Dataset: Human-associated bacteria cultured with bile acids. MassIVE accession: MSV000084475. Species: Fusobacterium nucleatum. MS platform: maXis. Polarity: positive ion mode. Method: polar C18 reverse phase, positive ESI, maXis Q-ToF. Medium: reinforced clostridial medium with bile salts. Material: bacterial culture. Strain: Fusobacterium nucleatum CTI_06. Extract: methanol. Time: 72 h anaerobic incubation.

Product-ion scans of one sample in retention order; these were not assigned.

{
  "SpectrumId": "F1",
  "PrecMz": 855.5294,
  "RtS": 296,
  "peaks": [[84.0453, 69], [136.0757, 69], [139.0728, 70], [226.9554, 126], [237.1036, 74], [317.0108, 63], [435.2620, 105], [447.2410, 635], [448.2524, 180], [453.2502, 117], [465.2537, 535], [466.2617, 117], [475.9640, 70], [476.7664, 70], [483.2608, 236], [484.2748, 91], [591.3397, 72], [598.3542, 63], [642.8630, 67], [679.7139, 73], [680.8635, 63], [682.2155, 63], [712.1265, 69], [749.9809, 86], [772.9371, 60], [808.7078, 69], [844.2158, 66], [855.5240, 1000]]
}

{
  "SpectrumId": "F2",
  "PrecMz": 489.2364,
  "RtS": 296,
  "peaks": [[80.9483, 299], [161.0299, 82], [161.1362, 135], [173.1273, 181], [189.1239, 104], [207.1352, 84], [213.1664, 193], [227.1803, 95], [234.0685, 93], [309.2509, 97], [355.2654, 221], [388.0904, 89], [393.2121, 254], [429.2325, 330], [430.2035, 100], [431.2697, 436], [433.2467, 345], [437.2476, 97], [438.2350, 100], [447.2440, 672], [453.2560, 467], [454.2608, 283], [456.2498, 93], [456.7478, 177], [457.2936, 84], [465.2506, 1000], [466.2521, 146], [489.2396, 155]]
}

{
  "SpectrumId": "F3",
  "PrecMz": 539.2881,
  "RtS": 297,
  "peaks": [[99.9873, 81], [125.0967, 88], [224.9406, 81], [245.9828, 76], [291.0750, 81], [295.1966, 90], [298.1355, 126], [336.9223, 79], [356.2670, 79], [359.2438, 100], [393.0853, 119], [394.2250, 100], [416.8700, 79], [420.2195, 98], [428.1913, 81], [431.2774, 148], [432.3010, 102], [434.3965, 102], [447.2409, 631], [447.3376, 121], [456.2552, 407], [465.2579, 1000], [466.2556, 291], [469.5606, 86], [483.2609, 121], [488.2137, 119], [529.1347, 81], [537.1608, 88]]
}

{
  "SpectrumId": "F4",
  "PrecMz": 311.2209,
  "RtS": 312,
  "peaks": [[82.9452, 98], [109.0726, 78], [113.0422, 74], [121.1007, 76], [131.0016, 92], [132.9706, 109], [143.0917, 104], [150.8882, 66], [151.9817, 88], [156.8846, 88], [157.0782, 49], [158.9041, 82], [198.9887, 98], [204.9140, 70], [204.9372, 57], [210.8886, 53], [245.1108, 74], [256.8874, 80], [259.9050, 88], [268.2644, 76], [288.9296, 86], [296.9983, 78], [311.2181, 1000]]
}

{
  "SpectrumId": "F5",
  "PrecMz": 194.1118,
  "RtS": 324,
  "peaks": [[105.0692, 45], [107.0489, 311], [107.0835, 80], [108.0525, 142], [109.0507, 78], [119.0908, 76], [133.0299, 99], [135.0445, 1000], [136.0554, 76], [136.0876, 103], [136.9326, 105], [137.0505, 91], [141.9697, 47], [170.9642, 80], [178.9218, 64]]
}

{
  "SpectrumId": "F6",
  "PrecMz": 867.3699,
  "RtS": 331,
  "peaks": [[86.0964, 52], [198.1971, 46], [218.8742, 53], [226.9494, 125], [436.2224, 53], [438.1991, 52], [453.0974, 53], [453.1678, 1000], [454.1719, 289], [455.1573, 121], [456.1711, 74], [518.8419, 45], [521.2411, 45], [535.1042, 40], [754.7026, 40]]
}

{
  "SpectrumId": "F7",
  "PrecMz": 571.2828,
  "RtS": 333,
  "peaks": [[99.9852, 79], [101.0709, 94], [112.0857, 82], [128.9514, 101], [155.1243, 82], [163.0736, 98], [212.1441, 130], [222.9103, 156], [228.8548, 94], [236.0374, 115], [287.0242, 106], [298.8864, 113], [320.8511, 117], [338.8929, 96], [360.8583, 122], [364.8557, 82], [374.9810, 110], [394.9062, 113], [420.8126, 89], [434.9515, 86], [437.1939, 1000], [437.2402, 101], [438.1986, 482], [438.9849, 117], [448.9246, 110], [464.9769, 101], [470.2381, 106], [475.5397, 91]]
}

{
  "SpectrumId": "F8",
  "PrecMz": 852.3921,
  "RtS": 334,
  "peaks": [[84.0421, 57], [158.9643, 167], [172.8482, 56], [209.0794, 74], [215.1444, 61], [244.9269, 56], [320.8833, 50], [323.2203, 50], [341.8688, 49], [390.8759, 57], [436.6810, 45], [437.1457, 53], [437.1938, 1000], [438.2037, 349], [439.1952, 63], [450.2158, 46], [452.9338, 47], [498.8431, 46], [535.9069, 58], [582.8257, 66], [623.1159, 45], [666.7894, 45], [686.1235, 51], [718.2397, 50], [723.7225, 50], [732.7288, 45], [748.8694, 50], [770.4829, 47]]
}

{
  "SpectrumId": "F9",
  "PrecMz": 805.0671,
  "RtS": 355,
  "peaks": [[357.2790, 41], [415.2820, 1000], [416.2856, 227], [433.2926, 156]]
}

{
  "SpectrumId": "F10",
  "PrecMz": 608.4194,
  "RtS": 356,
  "peaks": [[357.2790, 1000], [358.2825, 263], [359.2864, 64], [412.2744, 45], [431.2452, 120], [449.2593, 223], [450.2617, 85], [467.2672, 118]]
}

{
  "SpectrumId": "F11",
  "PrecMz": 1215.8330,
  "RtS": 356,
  "peaks": [[437.2683, 58], [823.5391, 1000], [824.5427, 471], [825.5470, 146], [829.5574, 114]]
}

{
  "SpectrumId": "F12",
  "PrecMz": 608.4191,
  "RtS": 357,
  "peaks": [[275.2022, 44], [339.2714, 65], [357.2794, 1000], [358.2832, 201], [359.2843, 57], [431.2483, 184], [432.2538, 47], [449.2582, 310], [450.2611, 68], [467.2701, 113]]
}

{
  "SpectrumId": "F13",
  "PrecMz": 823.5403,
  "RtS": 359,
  "peaks": [[431.2462, 164], [432.2547, 45], [432.2924, 57], [433.1924, 43], [433.2414, 41], [436.2313, 38], [437.2688, 101], [449.2541, 170], [450.2682, 37], [499.2416, 41], [550.2631, 42], [570.1927, 40], [578.1432, 36], [609.3831, 49], [609.8986, 47], [610.3800, 49], [619.7888, 89], [621.9523, 53], [627.3997, 115], [627.8958, 90], [628.3259, 58], [628.3984, 59], [638.8807, 59], [684.2251, 43], [698.8911, 60], [782.0201, 37], [784.9877, 38], [823.5413, 1000]]
}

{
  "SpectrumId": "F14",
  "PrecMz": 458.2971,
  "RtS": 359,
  "peaks": [[109.1001, 58], [175.1461, 46], [357.2801, 87], [358.2814, 64], [413.2332, 79], [415.2825, 1000], [416.2886, 341], [431.2467, 73], [433.2845, 147], [449.2612, 103]]
}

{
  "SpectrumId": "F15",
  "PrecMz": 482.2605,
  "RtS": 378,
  "peaks": [[86.0942, 66], [124.9373, 170], [128.9544, 54], [138.9239, 54], [155.9569, 64], [165.9805, 57], [167.9786, 422], [182.9772, 106], [226.0222, 127], [227.0022, 63], [271.1114, 60], [305.8016, 64], [308.2885, 124], [312.1568, 64], [316.6915, 75], [338.7456, 57], [339.2879, 304], [359.1841, 75], [421.2099, 1000], [421.9186, 52], [422.2182, 162], [423.1812, 58], [423.2498, 72], [437.2591, 139], [439.2139, 83], [440.2172, 44], [467.3525, 52], [482.2607, 300]]
}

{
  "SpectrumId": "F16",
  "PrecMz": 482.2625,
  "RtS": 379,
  "peaks": [[89.0077, 53], [98.9837, 49], [104.1046, 57], [124.9388, 45], [128.9593, 65], [139.0366, 43], [149.0294, 46], [165.0895, 50], [167.9806, 366], [168.9849, 42], [182.9833, 65], [185.9926, 49], [195.0059, 51], [288.1274, 45], [289.1706, 45], [308.9036, 61], [339.2908, 178], [362.1079, 50], [396.1887, 47], [421.2115, 1000], [422.2106, 261], [437.2603, 100], [438.2623, 58], [482.2628, 63]]
}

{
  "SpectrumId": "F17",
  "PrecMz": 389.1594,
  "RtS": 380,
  "peaks": [[83.0874, 122], [91.0551, 235], [185.8930, 55], [211.0250, 224], [212.0240, 163], [213.0236, 141], [228.0144, 86], [229.0334, 1000], [230.0697, 97], [230.2689, 58], [233.1500, 116], [238.1088, 163], [247.0445, 290], [248.0513, 141], [249.0428, 88], [261.1485, 75], [270.0414, 64], [271.0388, 80], [279.0148, 58], [287.0693, 257], [288.0586, 58], [289.0425, 99], [305.0660, 251], [306.0663, 99], [323.0757, 102], [387.2581, 168]]
}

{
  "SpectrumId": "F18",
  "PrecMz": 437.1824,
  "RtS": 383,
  "peaks": [[80.9463, 75], [83.0902, 124], [84.0822, 73], [121.0302, 77], [139.0618, 100], [149.0624, 89], [152.9549, 81], [155.0096, 113], [158.9791, 81], [174.9660, 77], [183.1446, 66], [194.9727, 68], [207.2128, 89], [219.1777, 92], [221.9386, 53], [244.9434, 49], [266.2846, 1000], [267.2864, 234], [284.2929, 105], [414.9975, 51], [419.1870, 85], [420.2812, 154], [422.1093, 60], [435.2191, 66]]
}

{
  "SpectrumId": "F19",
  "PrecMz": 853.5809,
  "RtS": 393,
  "peaks": [[80.9487, 88], [128.9551, 268], [187.0132, 90], [200.9538, 292], [226.9514, 96], [242.9461, 90], [264.9313, 96], [270.1107, 122], [289.1896, 125], [310.9279, 154], [343.8210, 119], [378.9193, 85], [420.8999, 111], [446.8166, 88], [446.9085, 247], [465.2214, 114], [468.8210, 85], [502.8726, 88], [514.8124, 85], [514.8746, 82], [519.2423, 85], [585.2548, 82], [606.9445, 111], [628.8249, 96], [714.9730, 88], [748.3600, 96], [786.9969, 114], [853.5837, 1000]]
}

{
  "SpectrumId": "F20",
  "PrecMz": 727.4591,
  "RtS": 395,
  "peaks": [[128.9538, 94], [165.0910, 70], [184.8905, 61], [228.1056, 62], [252.8769, 139], [272.0447, 84], [282.9612, 61], [315.1519, 64], [316.0672, 64], [317.9081, 53], [318.8858, 66], [320.8654, 61], [321.8606, 61], [326.8956, 53], [342.1012, 71], [378.9189, 73], [388.8490, 89], [403.8125, 62], [410.7786, 55], [439.3505, 62], [521.9572, 94], [554.8271, 64], [566.6336, 57], [644.3629, 86], [684.9985, 86], [721.7743, 68], [725.0554, 59], [727.4604, 1000]]
}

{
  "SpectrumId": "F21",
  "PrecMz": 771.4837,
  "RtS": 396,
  "peaks": [[90.9791, 92], [123.0439, 108], [158.9620, 80], [174.9547, 83], [210.8903, 97], [226.9537, 750], [242.9394, 74], [245.9873, 80], [247.1692, 90], [357.2835, 99], [358.2777, 90], [362.8571, 74], [362.9180, 92], [368.8955, 108], [387.8089, 74], [420.8593, 92], [437.1982, 163], [458.2207, 85], [472.9140, 106], [488.8127, 101], [527.2934, 108], [608.7291, 117], [687.3613, 71], [704.9723, 76], [750.4072, 94], [751.4634, 76], [769.4435, 85], [771.4834, 1000]]
}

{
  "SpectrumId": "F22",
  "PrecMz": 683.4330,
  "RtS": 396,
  "peaks": [[90.9789, 94], [148.9841, 49], [158.9634, 46], [164.9360, 60], [200.9558, 60], [218.0073, 66], [226.9541, 50], [264.9225, 53], [273.0711, 62], [277.0445, 58], [279.0060, 66], [283.2301, 43], [284.1224, 69], [299.0691, 49], [304.1083, 58], [308.9584, 43], [338.1484, 39], [355.2618, 43], [361.1404, 41], [374.1448, 61], [413.3075, 46], [429.0872, 90], [430.7725, 56], [456.8387, 58], [547.0748, 80], [552.7554, 72], [679.4591, 60], [683.4321, 1000]]
}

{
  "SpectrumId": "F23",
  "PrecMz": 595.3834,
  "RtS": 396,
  "peaks": [[158.9660, 35], [163.1061, 68], [170.0916, 53], [184.8968, 108], [190.9214, 62], [200.9534, 219], [227.2042, 44], [252.8761, 130], [252.9625, 42], [254.1414, 46], [258.9968, 60], [262.8785, 44], [268.1306, 59], [313.3242, 80], [320.8618, 74], [321.8561, 32], [330.0846, 53], [343.1322, 39], [391.2488, 50], [429.8466, 35], [482.1221, 65], [509.2542, 49], [516.7519, 60], [524.9954, 62], [557.1589, 44], [571.1324, 59], [593.2382, 54], [595.3778, 1000]]
}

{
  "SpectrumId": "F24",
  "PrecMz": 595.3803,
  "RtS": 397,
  "peaks": [[148.9533, 43], [151.0804, 35], [158.9623, 32], [170.0868, 34], [190.9209, 71], [190.9418, 36], [205.0789, 61], [208.9209, 30], [213.0590, 49], [252.8774, 114], [253.8850, 31], [255.9839, 30], [275.1548, 34], [283.1143, 30], [284.2650, 34], [311.3120, 44], [312.2968, 37], [320.8710, 51], [326.8875, 42], [346.7830, 42], [400.1721, 40], [409.1125, 39], [469.2555, 34], [477.2038, 32], [492.2577, 32], [501.1223, 33], [592.4023, 39], [595.3813, 1000]]
}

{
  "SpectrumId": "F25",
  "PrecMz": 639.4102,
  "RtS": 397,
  "peaks": [[80.9460, 44], [90.9763, 40], [123.0813, 36], [137.0981, 58], [149.0181, 51], [184.8880, 35], [200.9557, 99], [226.8857, 47], [226.9497, 41], [228.8723, 29], [233.1512, 58], [255.1209, 35], [264.9326, 51], [310.9226, 37], [405.1300, 46], [436.8899, 39], [488.7221, 41], [564.1031, 35], [568.9691, 35], [572.9976, 35], [573.1995, 40], [580.1634, 23], [595.1839, 35], [621.4133, 34], [639.4071, 1000]]
}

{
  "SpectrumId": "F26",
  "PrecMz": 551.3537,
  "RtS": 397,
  "peaks": [[111.0748, 24], [134.1053, 32], [136.0098, 32], [140.0680, 28], [158.9701, 32], [161.0936, 27], [200.0824, 35], [212.1045, 38], [228.8751, 29], [299.2759, 27], [304.8685, 22], [347.8244, 24], [385.1635, 39], [421.2051, 28], [437.2520, 45], [449.3163, 32], [465.2285, 23], [509.3436, 34], [544.4676, 43], [548.3792, 23], [549.4014, 20], [549.4713, 21], [551.3558, 1000]]
}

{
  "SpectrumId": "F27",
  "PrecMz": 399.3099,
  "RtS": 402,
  "peaks": [[116.0497, 50], [135.1193, 50], [167.1394, 72], [184.8849, 72], [237.1617, 44], [254.2000, 131], [297.2570, 63], [363.1623, 52], [396.0400, 63], [399.3076, 1000]]
}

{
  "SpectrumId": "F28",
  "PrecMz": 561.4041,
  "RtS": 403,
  "peaks": [[90.9760, 228], [125.0983, 70], [158.9649, 62], [161.0957, 57], [184.8862, 40], [226.9505, 66], [251.2299, 39], [256.2566, 70], [271.1965, 57], [347.2140, 65], [357.1464, 51], [359.2212, 58], [364.1659, 42], [377.2378, 39], [445.3169, 44], [455.4491, 42], [473.4082, 32], [559.3827, 56], [561.3989, 1000]]
}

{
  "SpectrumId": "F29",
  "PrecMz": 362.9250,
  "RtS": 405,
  "peaks": [[90.9767, 1000], [92.9818, 67], [158.9647, 353], [164.9387, 80], [184.8881, 163], [189.1242, 63], [190.1269, 69], [193.0916, 86], [203.1033, 65], [213.1272, 61], [215.0824, 65], [226.8733, 67], [226.9529, 204], [230.9711, 78], [247.0974, 49], [279.1487, 67], [300.2232, 86], [305.1696, 65], [319.1626, 71], [361.1485, 92], [361.2001, 82], [361.2573, 71]]
}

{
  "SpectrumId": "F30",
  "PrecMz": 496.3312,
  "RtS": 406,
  "peaks": [[90.9771, 479], [158.9629, 447], [160.9102, 56], [226.0773, 99], [226.9511, 652], [241.0791, 85], [315.0745, 61], [324.2079, 72], [331.3164, 47], [340.8761, 65], [341.7353, 47], [359.2632, 45], [367.1740, 56], [389.2637, 83], [392.2996, 90], [437.1965, 79], [438.2663, 81], [466.2597, 135], [481.2033, 88], [493.1884, 88], [493.2291, 45], [493.3134, 56], [493.3742, 79], [494.3596, 67], [494.4924, 67], [496.3315, 1000]]
}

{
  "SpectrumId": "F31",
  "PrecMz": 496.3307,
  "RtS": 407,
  "peaks": [[83.0614, 152], [90.9770, 914], [116.9873, 100], [126.0544, 94], [127.0867, 84], [158.9644, 867], [161.0242, 66], [182.8947, 74], [226.9111, 72], [226.9511, 307], [232.0880, 78], [267.8619, 66], [274.1862, 55], [337.2390, 55], [346.7810, 72], [371.1570, 62], [402.8200, 82], [437.2149, 57], [493.2295, 104], [493.3877, 66], [494.4849, 62], [496.3273, 1000]]
}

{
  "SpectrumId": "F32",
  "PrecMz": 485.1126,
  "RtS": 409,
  "peaks": [[80.9458, 135], [128.9501, 123], [141.0151, 126], [164.9391, 89], [194.9970, 107], [223.0576, 86], [226.9523, 156], [228.2282, 77], [264.0153, 135], [284.2716, 80], [299.0924, 95], [351.1846, 77], [358.3098, 150], [377.0286, 98], [398.2673, 71], [418.9790, 92], [437.2622, 350], [455.2661, 101], [483.2751, 153], [485.1168, 1000]]
}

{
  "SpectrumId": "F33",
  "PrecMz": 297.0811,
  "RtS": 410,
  "peaks": [[90.9779, 1000], [158.9667, 94], [163.0308, 130], [184.8885, 762], [226.9512, 107], [250.9882, 84], [255.2868, 123], [263.0986, 104], [265.0205, 60], [267.0042, 102], [282.0408, 73], [283.0311, 125], [284.0315, 63]]
}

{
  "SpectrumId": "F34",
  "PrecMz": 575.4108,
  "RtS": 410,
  "peaks": [[90.9756, 86], [160.9079, 72], [165.1100, 65], [174.9517, 74], [184.8893, 57], [185.8871, 68], [200.9509, 105], [203.0267, 76], [251.2310, 74], [268.8492, 53], [272.9043, 95], [293.1641, 57], [322.9133, 53], [346.7914, 67], [356.9737, 91], [361.2857, 51], [369.9665, 67], [371.1620, 82], [389.2782, 59], [433.3468, 86], [437.2617, 86], [440.2787, 63], [466.9750, 70], [505.2562, 61], [513.2038, 68], [573.3858, 68], [573.5269, 127], [575.4078, 1000]]
}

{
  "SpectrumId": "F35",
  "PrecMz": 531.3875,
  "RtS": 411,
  "peaks": [[80.9452, 47], [90.9761, 375], [128.9580, 87], [191.0649, 59], [192.9261, 74], [200.9529, 129], [209.0763, 59], [261.0351, 81], [283.2636, 103], [285.2739, 42], [293.8880, 49], [328.2336, 47], [331.1813, 61], [337.2097, 39], [345.2380, 57], [373.1897, 81], [385.2743, 71], [416.0497, 55], [419.1365, 52], [431.2494, 57], [529.4294, 42], [529.4547, 54], [531.3849, 1000]]
}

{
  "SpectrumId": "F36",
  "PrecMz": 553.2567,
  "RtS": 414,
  "peaks": [[90.9763, 85], [123.0417, 74], [158.9650, 95], [195.1029, 92], [216.9247, 92], [227.0858, 45], [269.2540, 53], [280.2642, 52], [296.3340, 67], [298.3450, 115], [299.3465, 65], [300.3431, 61], [339.0905, 47], [341.1590, 48], [354.7458, 47], [374.9175, 46], [381.3332, 44], [393.1782, 48], [408.1925, 48], [413.2614, 56], [419.1990, 86], [420.1887, 76], [463.4625, 51], [516.7989, 47], [550.6323, 643], [551.2876, 57], [551.6333, 492], [553.2594, 1000]]
}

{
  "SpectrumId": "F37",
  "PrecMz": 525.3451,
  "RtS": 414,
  "peaks": [[95.0867, 127], [139.0756, 70], [141.1460, 90], [174.0641, 88], [184.8898, 204], [208.1017, 90], [252.8774, 1000], [254.1464, 88], [256.7206, 75], [264.9290, 101], [283.2602, 181], [320.0226, 103], [320.8550, 163], [325.0862, 93], [335.1446, 75], [380.1985, 85], [386.9883, 75], [391.1975, 98], [437.2274, 88], [457.3250, 233], [458.3460, 90], [467.1509, 88], [476.3048, 75], [486.9701, 67], [505.0018, 119], [522.4011, 96], [522.5984, 478], [523.3372, 106]]
}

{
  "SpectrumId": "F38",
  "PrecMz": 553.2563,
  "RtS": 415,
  "peaks": [[80.9472, 34], [90.9752, 58], [91.9795, 16], [95.0866, 25], [151.0363, 22], [174.9533, 30], [200.9578, 16], [210.0504, 17], [216.9250, 28], [223.1060, 21], [226.9517, 23], [250.9765, 40], [285.1086, 17], [298.3436, 20], [337.2147, 26], [385.1651, 18], [405.1699, 20], [419.1738, 60], [420.1911, 39], [437.2575, 17], [535.6038, 22], [550.5456, 21], [550.6280, 233], [551.3546, 19], [551.4243, 23], [551.5538, 34], [551.6321, 259], [553.2569, 1000]]
}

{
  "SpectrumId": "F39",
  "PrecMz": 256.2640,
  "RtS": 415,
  "peaks": [[88.0754, 63], [95.0339, 52], [102.0924, 149], [119.0510, 94], [125.1385, 52], [184.8912, 54], [198.0993, 60], [213.1127, 65], [216.1103, 49], [240.1411, 50], [254.1098, 34], [254.1523, 45], [256.2664, 1000]]
}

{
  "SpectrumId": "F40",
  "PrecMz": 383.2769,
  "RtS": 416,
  "peaks": [[109.0983, 78], [128.9532, 74], [137.1163, 47], [145.0593, 58], [147.9243, 74], [182.8900, 93], [186.1436, 72], [197.0898, 95], [209.0790, 54], [211.0959, 43], [216.1089, 70], [265.0996, 105], [269.9447, 60], [295.1466, 68], [303.3026, 58], [310.1915, 56], [352.1530, 62], [365.3202, 47], [383.2745, 1000]]
}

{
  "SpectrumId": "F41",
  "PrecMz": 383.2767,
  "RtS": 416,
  "peaks": [[121.0639, 59], [132.9872, 53], [172.0817, 58], [177.0532, 67], [177.1657, 53], [184.8935, 49], [195.0986, 46], [223.1498, 64], [258.9942, 50], [324.3277, 67], [339.2794, 61], [358.2702, 67], [369.1475, 56], [380.3332, 61], [381.2650, 143], [383.2763, 1000]]
}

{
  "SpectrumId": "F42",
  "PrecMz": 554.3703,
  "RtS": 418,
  "peaks": [[80.9475, 81], [83.0603, 123], [125.0224, 86], [150.9834, 90], [158.9705, 144], [197.0609, 102], [205.1189, 81], [207.0935, 116], [211.1027, 79], [216.9225, 287], [218.9170, 72], [226.9452, 102], [232.9999, 93], [260.8874, 79], [267.1787, 79], [296.1180, 116], [341.1640, 130], [352.1211, 90], [352.8012, 104], [353.7992, 86], [415.3011, 104], [486.1163, 90], [551.3087, 83], [551.5847, 118], [551.6284, 382], [552.3645, 88], [552.6265, 231], [554.3696, 1000]]
}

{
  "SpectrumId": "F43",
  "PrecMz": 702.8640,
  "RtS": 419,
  "peaks": [[158.9649, 330], [226.9516, 1000], [285.0124, 50], [294.8645, 52], [294.9409, 61], [295.8659, 52], [306.1704, 60], [362.9313, 124], [429.9027, 40], [430.9149, 91], [585.4553, 45]]
}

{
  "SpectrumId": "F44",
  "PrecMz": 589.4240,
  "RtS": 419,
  "peaks": [[83.0602, 60], [84.0796, 61], [90.9800, 66], [167.1490, 60], [184.8895, 100], [191.0230, 45], [226.9528, 47], [234.0225, 87], [250.1754, 79], [252.8803, 139], [268.9393, 63], [310.3107, 48], [315.1980, 97], [320.8683, 79], [336.9178, 45], [339.0223, 56], [349.2035, 48], [355.2756, 65], [387.2858, 74], [435.5321, 66], [449.1768, 53], [454.2636, 71], [461.2829, 48], [473.4422, 53], [552.2621, 86], [586.5323, 68], [587.4023, 73], [589.4266, 1000]]
}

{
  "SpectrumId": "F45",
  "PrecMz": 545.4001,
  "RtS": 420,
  "peaks": [[81.0162, 39], [88.9983, 41], [159.0668, 47], [160.9234, 46], [165.0507, 40], [173.0168, 59], [175.1297, 57], [200.9536, 90], [202.9563, 38], [204.0649, 44], [210.1812, 72], [226.8731, 80], [227.2139, 61], [252.8788, 162], [260.1464, 66], [284.2736, 73], [286.3099, 53], [293.1753, 54], [294.8795, 79], [311.2944, 59], [320.8679, 50], [344.1514, 38], [431.2854, 48], [491.2295, 48], [503.3222, 47], [527.2985, 53], [543.3954, 71], [545.4011, 1000]]
}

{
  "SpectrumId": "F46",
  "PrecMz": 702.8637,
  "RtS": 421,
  "peaks": [[90.9768, 173], [158.9647, 255], [200.9566, 40], [226.9513, 1000], [228.9547, 78], [294.9435, 62], [335.8838, 47], [362.8461, 50], [429.0924, 55]]
}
